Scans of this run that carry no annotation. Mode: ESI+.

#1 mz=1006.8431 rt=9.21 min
88.1134/4; 337.2416/1; 677.6130/12; 678.1152/17; 678.6136/1; 680.6208/3; 921.7420/3; 946.7493/1; 1003.6039/1; 1006.8411/100

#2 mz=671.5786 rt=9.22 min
88.1126/2; 133.0991/2; 135.1165/2; 147.1162/4; 149.1321/2; 161.1318/5; 175.1485/3; 189.1633/3; 203.1835/3; 233.2253/2; 243.2082/3; 257.2252/3; 259.2513/2; 273.2567/2; 287.2622/4; 303.2345/8; 313.2783/7; 314.2789/3; 341.3114/2; 367.3369/4; 369.3538/100; 397.3681/4; 398.3663/7; 584.5498/2; 635.6038/3; 636.6014/28; 654.6013/4; 671.5776/98

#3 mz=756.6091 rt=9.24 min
100.1129/1; 184.0722/1; 337.2423/21; 338.2443/1; 355.2545/1; 360.3526/1; 397.2954/2; 416.3138/1; 633.5487/1; 696.5848/38; 754.1914/1; 756.6075/100

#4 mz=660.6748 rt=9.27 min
252.2678/9; 264.2685/100; 282.2808/15; 292.2995/3; 360.3604/4; 361.3522/5; 362.3586/5; 396.4221/4; 630.6540/6; 640.6285/2; 642.6387/99

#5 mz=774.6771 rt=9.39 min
88.1135/10; 184.0747/4; 187.1364/1; 453.3920/2; 477.4061/1; 501.3843/1; 501.4017/1; 509.4604/1; 518.4994/1; 520.3281/1; 577.5121/1; 627.5381/1; 689.5814/2; 715.4662/1; 756.5635/4; 756.7332/1; 757.4973/1; 757.6357/1; 774.6741/100

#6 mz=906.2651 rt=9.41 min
59.0622/1; 147.0630/1; 207.0334/1; 221.0844/3; 267.0015/1; 281.0512/3; 295.0984/1; 341.0174/5; 355.0697/10; 369.1272/1; 400.9828/1; 415.0343/1; 429.0865/14; 503.1067/1; 869.7180/1; 870.7410/2; 888.6852/1; 888.7084/1; 889.2176/1; 897.7198/1; 897.7532/1; 906.2535/100

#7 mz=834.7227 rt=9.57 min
88.1125/11; 184.0727/8; 521.4584/2; 523.4733/1; 537.4482/1; 547.4770/3; 549.4882/9; 561.4510/2; 575.5040/75; 577.5177/15; 603.5402/7; 651.5263/1; 775.5193/2; 817.6879/3; 834.7305/100

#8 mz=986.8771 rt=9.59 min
88.1119/100; 625.5259/14; 651.5350/7; 678.4782/9; 969.7630/11; 983.6174/4

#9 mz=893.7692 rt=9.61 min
261.2202/6; 262.2242/2; 317.2469/2; 337.2751/2; 546.4595/3; 547.4661/3; 548.4741/2; 572.4769/2; 573.4864/5; 574.4917/10; 576.5060/2; 577.5182/3; 578.5226/5; 592.5040/2; 593.5104/2; 594.5164/5; 595.4730/30; 596.4755/61; 597.4875/48; 598.4916/100; 599.5016/7; 600.5056/15; 619.5229/3; 620.5300/5; 622.4910/3; 858.7116/11; 876.7161/79; 890.8921/3

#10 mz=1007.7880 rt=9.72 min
59.0628/3; 88.1122/2; 323.2060/2; 325.2226/1; 547.4789/2; 619.4857/3; 623.5020/2; 645.4770/2; 647.4928/2; 647.5136/1; 695.5033/1; 848.6602/2; 849.7047/6; 871.6859/1; 897.7073/2; 922.6987/24; 922.7664/2; 925.7214/6; 925.7425/2; 947.6552/8; 947.7054/30; 948.6352/2; 949.7159/16; 949.7821/2; 963.6605/2; 963.6906/2; 990.8201/1; 1007.7938/100

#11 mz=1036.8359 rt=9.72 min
59.0617/1; 88.1128/11; 184.0699/1; 622.4477/2; 872.6841/5; 923.6824/6; 951.7817/1; 976.6557/4; 976.7086/2; 1018.8895/3; 1019.6308/4; 1019.6612/1; 1036.8412/100

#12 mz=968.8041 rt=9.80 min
201.1625/2; 203.1783/2; 269.2260/2; 293.2261/3; 311.2370/6; 313.2519/2; 337.2739/8; 339.2887/3; 385.2728/2; 621.4862/23; 623.5028/100; 625.5184/3; 645.4859/2; 647.5019/38; 649.5175/35; 669.4879/3; 671.5038/14; 697.5179/13; 933.7384/3; 951.7438/34; 965.6693/2

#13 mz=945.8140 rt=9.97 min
201.1641/5; 203.1792/4; 267.2097/5; 269.2286/4; 285.2211/6; 287.2376/4; 313.2740/9; 314.2771/5; 339.2879/13; 340.2935/7; 597.4871/9; 598.4902/17; 599.5017/39; 600.5069/67; 622.4912/4; 623.5032/31; 624.5063/64; 625.5187/49; 626.5226/100; 645.4847/6; 646.4918/17; 648.5078/9; 650.5255/9; 671.5010/9; 672.5078/29; 910.7387/5; 928.7441/65; 942.7452/5

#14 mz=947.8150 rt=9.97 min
263.2372/3; 295.2408/2; 313.2518/7; 314.2567/3; 337.2739/7; 338.2785/4; 597.4880/5; 598.4878/10; 599.5020/47; 600.5066/78; 601.5164/9; 602.5208/14; 624.5076/4; 625.5128/5; 626.5210/6; 627.5258/4; 628.5303/4; 647.5036/6; 648.5048/14; 649.5179/48; 650.5226/99; 651.5334/8; 652.5373/18; 912.7528/8; 930.7617/100; 944.7574/3

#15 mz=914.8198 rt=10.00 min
88.1135/16; 100.1130/1; 549.4848/1; 575.5018/1; 577.5185/6; 599.5063/1; 601.5126/2; 603.5336/14; 897.7539/3; 914.8104/100

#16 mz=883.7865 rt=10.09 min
285.2197/4; 293.2244/3; 299.2599/4; 311.2375/5; 312.2413/4; 313.2728/5; 339.2895/3; 537.4877/67; 538.4911/100; 561.4860/7; 562.4892/10; 563.5036/31; 564.5065/52; 576.5081/4; 577.5179/14; 578.5207/27; 583.4733/5; 584.4750/11; 598.4907/4; 609.4884/14; 610.4908/35; 623.5008/12; 624.5057/32; 626.5199/6; 848.7202/4; 866.7290/47

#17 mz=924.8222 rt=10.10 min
313.2528/7; 314.2566/6; 574.4901/6; 575.5010/22; 576.5068/48; 577.5100/52; 578.5134/17; 579.5159/10; 599.5014/6; 600.5062/11; 601.5110/15; 602.5200/14; 603.5260/15; 623.5014/5; 624.5074/18; 625.5138/31; 626.5219/40; 627.5264/48; 628.5370/5; 629.5421/6; 649.5135/9; 650.5200/27; 651.5255/37; 652.5383/11; 653.5426/15; 889.7547/8; 907.7658/100; 921.8345/5

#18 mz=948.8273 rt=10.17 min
201.1640/2; 215.1773/2; 263.2375/2; 265.2528/2; 295.2416/5; 313.2528/10; 337.2732/5; 339.2885/7; 369.2778/3; 575.4927/4; 599.5035/11; 601.5179/100; 603.5312/9; 623.5002/2; 625.5181/4; 626.5201/2; 627.5295/5; 628.5368/3; 629.5466/3; 649.5177/83; 651.5330/74; 653.5508/5; 667.5273/2; 669.5444/2; 675.5324/3; 913.7632/7; 931.7744/84; 945.7687/3

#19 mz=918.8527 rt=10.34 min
88.1133/62; 603.5338/1; 612.8837/1; 613.8906/19; 614.8941/6; 901.7808/1; 915.9084/2; 918.8466/100

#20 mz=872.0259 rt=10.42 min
550.4887/18; 572.4736/12; 574.4856/100; 575.4913/57; 576.4841/53; 597.4639/12; 598.4890/25; 601.5054/25; 601.5400/17; 784.5858/5; 854.7330/32; 857.7484/25

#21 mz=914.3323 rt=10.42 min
608.8591/4; 609.8654/39; 610.8717/44; 611.8777/34; 612.8846/19; 613.8893/9; 614.8983/1; 911.4103/1; 914.3256/100

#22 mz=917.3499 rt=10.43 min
611.8787/15; 612.8837/93; 613.8907/67; 614.8943/10; 914.4131/2; 917.3432/100

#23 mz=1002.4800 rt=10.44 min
60.0842/2; 102.1283/100; 103.1306/4; 655.5641/2; 656.5695/5; 703.5671/3; 985.8224/4

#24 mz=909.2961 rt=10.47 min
88.1143/4; 102.1287/8; 313.2682/4; 339.2866/6; 345.2941/5; 357.0719/5; 551.4954/4; 573.4916/8; 575.4926/16; 577.5216/36; 579.5354/9; 599.5012/33; 601.5198/36; 603.5350/43; 604.8414/17; 605.5515/26; 605.8551/9; 606.8438/14; 607.8411/4; 608.8455/5; 608.8693/14; 609.8617/22; 611.8884/8; 627.5353/37; 629.5599/8; 883.7764/25; 900.8058/22; 909.2963/100

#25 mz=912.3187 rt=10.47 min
203.1810/1; 269.2272/1; 287.2347/2; 327.2886/1; 339.2916/2; 341.3114/1; 565.5186/2; 577.5151/2; 579.5350/1; 591.5322/18; 606.8421/2; 607.8527/14; 608.8583/21; 609.8688/20; 610.8699/12; 611.5123/2; 611.8784/8; 612.8840/4; 613.5200/5; 613.8895/2; 615.5369/1; 625.5204/5; 627.5252/1; 639.5292/3; 639.5558/1; 653.5547/1; 895.7762/6; 912.3105/100

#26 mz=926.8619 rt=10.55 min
133.1017/1; 171.1165/1; 185.1336/1; 187.1482/1; 189.1636/1; 201.1642/1; 203.1800/7; 265.2526/2; 269.2271/8; 287.2373/13; 297.2581/1; 313.2654/5; 315.2701/3; 339.2908/9; 341.3059/8; 575.5028/1; 577.5206/29; 579.5357/24; 599.5026/3; 603.5363/16; 605.5504/100; 625.5206/51; 627.5358/49; 629.5522/4; 653.5511/39; 891.7808/5; 909.7919/57; 923.8605/3

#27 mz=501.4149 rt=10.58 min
88.1137/100; 102.1278/57; 103.1306/16

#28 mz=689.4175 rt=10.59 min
89.0559/4; 89.0618/6; 133.0878/25; 164.1515/6; 177.1112/9; 178.1119/9; 369.3481/100; 370.3538/95; 370.3862/12; 503.3040/10; 504.2940/15; 504.3225/15; 654.4474/17; 689.4120/6

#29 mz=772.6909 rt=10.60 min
55.0592/1; 83.0844/2; 100.1133/27; 151.1517/1; 184.0745/16; 343.1927/32; 344.1960/28; 369.3549/8; 370.3562/10; 370.3734/3; 755.5526/4; 772.6991/100

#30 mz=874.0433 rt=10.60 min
184.0748/6; 243.2174/3; 262.2261/4; 573.4957/15; 574.4868/32; 574.5181/4; 575.4991/45; 576.4758/4; 576.5104/100; 577.5166/6; 578.5214/22; 591.5551/6; 599.4961/23; 599.5116/11; 600.5082/90; 602.5216/41; 786.5799/7; 786.6003/24; 855.7471/8; 856.7355/54; 856.7983/15

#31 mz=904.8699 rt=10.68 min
263.2372/1; 265.2517/2; 341.3036/1; 574.4916/2; 575.5038/18; 576.5067/3; 577.5182/23; 578.5226/5; 579.5267/7; 580.5399/5; 581.5427/5; 601.5198/13; 602.5235/43; 603.5305/81; 604.5390/43; 605.5465/100; 606.5541/31; 607.5600/47; 608.5659/6; 609.5738/5; 629.5515/2; 630.5541/9; 631.5643/39; 633.5809/2; 869.7853/4; 886.8907/1; 887.7992/20; 901.9312/3

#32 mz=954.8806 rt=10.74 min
297.2576/4; 315.2681/10; 339.2899/4; 341.3046/5; 579.5293/4; 597.4882/20; 599.5013/7; 603.5339/13; 605.5510/85; 607.5662/9; 608.5679/13; 609.5737/12; 625.5189/8; 627.5339/9; 629.5536/4; 631.5643/16; 633.5814/17; 652.5380/5; 653.5507/86; 655.5662/67; 657.5817/34; 659.5978/23; 681.5786/13; 919.8114/10; 937.8226/100; 951.7914/3

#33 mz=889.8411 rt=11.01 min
565.5521/2; 566.5536/3; 573.4838/3; 574.4938/5; 575.5040/1; 576.5104/1; 577.5169/2; 587.5373/2; 588.5377/4; 589.5547/2; 590.5560/7; 591.5734/8; 592.5732/17; 593.5876/8; 594.5895/17; 601.5157/2; 602.5240/4; 603.5381/1; 604.5396/3; 605.5485/8; 607.5652/7; 615.5721/7; 616.5743/20; 617.5858/2; 618.5842/5; 633.5825/2; 872.8206/11; 889.8285/100

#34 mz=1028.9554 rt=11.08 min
88.1130/11; 634.9388/1; 635.9421/1; 927.8514/1; 1028.9565/100

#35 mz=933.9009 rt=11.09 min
263.2363/3; 547.4732/7; 548.4767/12; 561.4860/3; 562.4918/3; 575.5034/40; 576.5059/61; 577.5128/3; 578.5253/4; 603.5327/16; 604.5371/31; 606.5477/4; 631.5676/14; 632.5673/31; 633.5817/10; 634.5862/17; 635.5978/44; 636.6011/100; 659.5962/27; 660.5987/69; 661.6077/3; 662.6180/8; 676.6322/4; 687.6199/4; 688.6322/8; 916.8375/5

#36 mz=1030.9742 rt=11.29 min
88.1127/11; 1030.9735/100

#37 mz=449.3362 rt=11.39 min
59.0627/38; 88.1130/3; 102.1266/5; 103.1296/1; 149.0258/2; 150.0251/1; 279.1499/1; 286.2430/2; 350.3488/3; 362.2202/1; 364.1139/1; 365.1219/1; 366.2455/3; 367.1579/2; 369.3128/1; 380.1885/1; 386.3323/1; 387.0821/1; 387.0966/1; 389.0378/1; 389.0587/1; 389.1157/1; 389.2466/1; 432.2544/1; 432.3322/2; 449.3410/100

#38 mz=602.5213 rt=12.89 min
88.1128/100; 102.1288/2; 133.0841/4; 212.1182/15; 384.3175/4; 415.2525/2; 416.2621/11; 417.2596/16; 455.3335/2; 525.2161/6; 537.2502/2; 555.2728/2; 585.4368/9

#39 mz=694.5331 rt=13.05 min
407.2542/2; 579.5350/100; 677.5177/1; 694.5410/31

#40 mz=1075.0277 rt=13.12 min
549.4875/1; 577.5195/15; 605.5490/2; 773.7421/3; 775.7548/21; 801.7702/15; 803.7809/1; 997.7969/2; 1027.8433/2; 1075.0376/100

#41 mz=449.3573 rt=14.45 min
59.0625/100; 88.1140/2; 102.1286/4; 350.3400/3; 389.0193/2; 414.2979/1; 432.1973/2

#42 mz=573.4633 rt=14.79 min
59.0626/16; 88.1115/1; 356.2831/2; 384.3240/1; 412.3457/2; 413.2726/4; 414.2740/1; 415.2715/3; 440.3800/1; 453.1852/2; 513.1652/1; 513.1996/2; 513.2356/1; 538.4898/4; 556.4109/2; 573.4663/100

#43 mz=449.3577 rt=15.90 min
59.0625/100; 88.1127/1; 102.1274/4; 350.3431/1; 389.0481/1

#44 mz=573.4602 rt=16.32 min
59.0627/17; 88.1121/3; 252.9896/1; 356.2876/1; 383.3165/1; 384.3195/1; 412.3477/1; 413.2664/1; 414.2645/1; 415.2750/4; 453.1810/4; 513.1689/3; 513.2448/3; 513.2715/3; 538.3329/1; 538.4904/3; 556.3751/1; 556.4199/3; 573.4679/100

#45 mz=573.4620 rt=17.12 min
59.0626/15; 88.1129/1; 253.9849/1; 356.2826/1; 383.3216/1; 384.3153/1; 413.2658/1; 415.2702/2; 415.2849/1; 453.1835/4; 513.1460/1; 513.1941/3; 513.2396/2; 538.3255/1; 538.4893/1; 556.3975/1; 556.4167/1; 573.4642/100

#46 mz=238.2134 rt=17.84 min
84.0820/6; 88.1130/100; 89.1165/6; 102.1283/2; 112.0520/2; 127.0888/1; 136.9200/2; 137.0349/2; 137.0702/1; 154.0605/2; 154.0957/3; 155.0800/2; 155.1161/1; 179.0346/1; 179.0797/2; 179.1529/1; 196.1093/5; 196.1450/8; 221.1516/5

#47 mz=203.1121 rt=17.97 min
82.9990/97; 83.0370/2; 101.0087/60; 101.9551/1; 102.0955/1; 102.1229/2; 111.0047/6; 125.0111/1; 142.9360/2; 142.9767/4; 143.0201/17; 143.0549/100; 158.1277/4; 161.0657/7; 161.0926/1; 186.0876/2; 186.1069/4; 203.1122/36

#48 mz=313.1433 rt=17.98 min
65.0407/1; 84.0822/1; 88.1124/3; 91.0544/80; 101.1135/1; 102.1264/2; 121.0287/4; 149.0219/100; 159.1072/3; 192.9026/4; 205.0852/27; 234.8878/2; 239.0731/9; 240.1767/2; 253.0153/3; 253.0445/3; 253.0951/3; 254.1506/3; 254.1886/2; 255.1402/1; 276.8653/2; 296.1676/2; 296.1913/3; 313.1455/44

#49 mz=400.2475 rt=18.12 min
74.0983/1; 88.0760/2; 88.1125/100; 100.1123/1; 174.9369/1; 180.9780/1; 219.9206/3; 220.9195/1; 256.9644/8; 257.9666/8; 279.9333/2; 313.1862/1; 337.9832/1; 338.9706/9; 339.9702/32; 400.2495/54

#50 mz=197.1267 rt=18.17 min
70.9592/2; 72.9418/2; 85.0437/5; 95.0614/2; 95.0707/2; 110.0577/2; 111.0528/3; 111.9843/3; 112.0793/4; 113.0350/45; 113.0677/16; 114.9436/2; 121.1004/4; 136.9223/11; 136.9406/2; 137.9027/3; 138.0279/2; 138.0943/2; 152.9252/1; 155.0542/3; 155.0812/55; 155.1170/3; 155.9754/7; 169.8977/4; 179.1151/2; 179.1424/3; 180.1081/4; 197.1284/100

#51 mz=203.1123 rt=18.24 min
82.9983/100; 83.0230/3; 84.9997/1; 101.0084/69; 102.0916/2; 111.0024/4; 119.0190/2; 143.0181/14; 143.0546/100; 143.0896/2; 161.0657/4; 161.0943/1; 161.9658/1; 186.1057/1; 201.1283/1; 203.1134/35

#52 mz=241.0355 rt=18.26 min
85.0394/3; 86.0404/1; 88.1087/1; 98.9757/15; 102.9674/1; 127.0867/2; 128.0903/4; 138.9534/3; 138.9587/1; 140.0032/3; 158.9969/1; 159.0310/2; 163.0236/1; 180.9783/100; 181.0133/5; 181.0490/1; 181.0963/1; 182.1156/1; 199.0860/2; 199.1080/3; 199.1345/1; 199.1541/2; 223.0434/1; 241.0329/6

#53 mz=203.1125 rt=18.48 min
82.9989/100; 88.1120/1; 101.0083/73; 101.9515/1; 102.0926/3; 102.1278/2; 111.0039/3; 119.0175/2; 123.0778/1; 141.0721/2; 142.9815/1; 143.0201/15; 143.0546/97; 146.0696/1; 151.0741/1; 161.0660/5; 161.0954/3; 161.9693/2; 161.9995/1; 168.1044/2; 186.1119/2; 203.1130/37

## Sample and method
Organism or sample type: Rattus norvegicus
Sample: material: plasma; strain: low responder to training (LRT); treatment: untrained control; time: 106 week of age; sex: Female; method: RP LC-QTOF
Dataset: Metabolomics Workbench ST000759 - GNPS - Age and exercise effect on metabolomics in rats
